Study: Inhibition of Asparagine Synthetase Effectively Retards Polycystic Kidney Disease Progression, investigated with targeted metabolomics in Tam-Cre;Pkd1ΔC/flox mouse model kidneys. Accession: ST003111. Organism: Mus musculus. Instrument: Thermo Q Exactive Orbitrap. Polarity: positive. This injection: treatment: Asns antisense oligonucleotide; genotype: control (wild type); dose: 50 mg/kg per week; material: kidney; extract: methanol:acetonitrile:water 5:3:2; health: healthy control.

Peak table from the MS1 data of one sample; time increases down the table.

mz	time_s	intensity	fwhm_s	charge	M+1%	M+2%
410.848	38	1.5e6	1	-	-	-
750.785	38	1.5e6	1	1	25	24
546.823	38	1.3e6	1	-	-	-
818.773	38	1.2e6	1	1	30	19
614.811	38	1.2e6	1	1	13	22
441.188	38	1.0e6	2	1	20	-
281.107	38	8.7e5	2	-	-	-
124.923	38	8.6e5	2	-	-	-
886.761	38	8.2e5	1	-	-	-
708.805	38	8.0e5	1	1	41	-
776.792	38	7.4e5	1	1	45	-
674.811	38	6.4e5	1	1	43	-
658.837	38	6.1e5	2	1	26	-
698.772	38	5.7e5	1	-	-	-
844.779	38	5.7e5	1	1	55	-
766.759	38	5.5e5	1	-	-	-
834.747	38	5.5e5	1	-	-	-
954.748	38	5.3e5	1	1	35	-
276.871	38	4.6e5	1	-	-	-
784.779	38	4.4e5	1	1	53	-
480.833	38	4.1e5	1	-	-	-
716.792	38	4.1e5	1	1	68	-
624.843	38	4.0e5	2	-	-	-
902.734	38	4.0e5	1	-	-	-
192.910	38	4.0e5	1	-	-	-
640.817	38	3.9e5	1	1	37	-
758.772	38	3.9e5	1	-	-	-
852.767	38	3.8e5	1	-	-	-
494.810	38	3.6e5	1	-	-	-
920.754	38	3.6e5	1	1	32	-
724.779	38	3.3e5	1	-	-	-
860.754	38	3.2e5	1	1	46	-
548.821	38	3.2e5	1	-	-	-
412.846	38	3.0e5	1	-	-	-
176.936	38	2.8e5	2	-	-	-
206.886	38	2.7e5	1	-	-	-
197.101	38	2.7e5	2	-	-	-
769.307	38	2.6e5	1	2	136	-
219.083	38	2.6e5	2	-	-	-
701.319	38	2.5e5	1	2	131	-
761.319	38	2.4e5	2	2	102	-
309.125	38	2.3e5	2	-	-	-
108.949	38	2.1e5	2	-	-	-
344.859	38	1.9e5	1	-	-	-
837.294	38	1.7e5	1	2	135	-
74.092	38	1.5e5	1	-	-	-
827.760	38	1.3e5	1	-	-	-
81.646	38	1.3e5	1	-	-	-
181.084	38	1.2e5	2	-	-	-
209.078	38	1.1e5	3	-	-	-
667.325	38	1.1e5	1	-	-	-
211.142	38	1.0e5	2	-	-	-
719.339	38	1.0e5	1	-	-	-
268.028	38	9.6e4	2	-	-	-
342.861	38	7.3e5	1	-	-	-
133.060	38	4.6e5	1	-	-	-
630.785	38	4.6e5	1	-	-	-
562.797	38	3.8e5	1	-	-	-
84.911	38	3.7e5	2	-	-	-
426.822	38	2.5e5	1	-	-	-
357.250	38	1.9e5	1	-	-	-
122.071	38	1.8e5	2	-	-	-
782.733	38	1.6e5	1	-	-	-
700.771	38	1.3e5	1	-	-	-
235.057	38	9.7e4	2	-	-	-
381.168	38	9.0e4	2	-	-	-
255.978	39	1.8e6	1	-	-	-
106.086	39	1.7e6	2	-	-	-
247.165	39	1.4e6	1	-	-	-
151.626	39	1.0e6	1	-	-	-
150.112	39	1.0e6	1	-	-	-
185.990	39	8.1e5	1	-	-	-
271.040	39	7.5e5	1	-	-	-
219.026	39	6.5e5	2	-	-	-
201.964	39	5.0e5	1	-	-	-
172.094	39	3.9e5	1	-	-	-
122.081	39	3.8e5	2	-	-	-
179.128	39	1.2e5	1	-	-	-
364.053	39	2.1e6	1	-	-	-
164.008	39	2.0e6	1	-	-	-
132.102	39	1.9e6	2	-	-	-
254.019	39	9.8e5	1	-	-	-
201.934	39	7.4e5	1	-	-	-
207.014	39	6.0e5	1	-	-	-
179.982	39	4.7e5	1	-	-	-
229.155	39	2.6e5	2	-	-	-
120.966	39	2.2e5	1	-	-	-
331.070	39	1.9e6	1	-	-	-
203.053	39	1.7e6	2	1	7	-
106.050	39	1.3e6	1	-	-	-
552.103	39	1.1e6	1	-	-	-
443.063	39	1.1e6	1	-	-	-
185.032	39	9.7e5	1	-	-	-
221.018	39	8.7e5	1	-	-	-
133.061	39	6.5e5	1	-	-	-
289.023	39	6.3e5	1	-	-	-
131.501	39	6.1e5	1	-	-	-
574.085	39	5.7e5	1	-	-	-
310.057	39	5.2e5	1	-	-	-
414.038	39	5.0e5	1	-	-	-
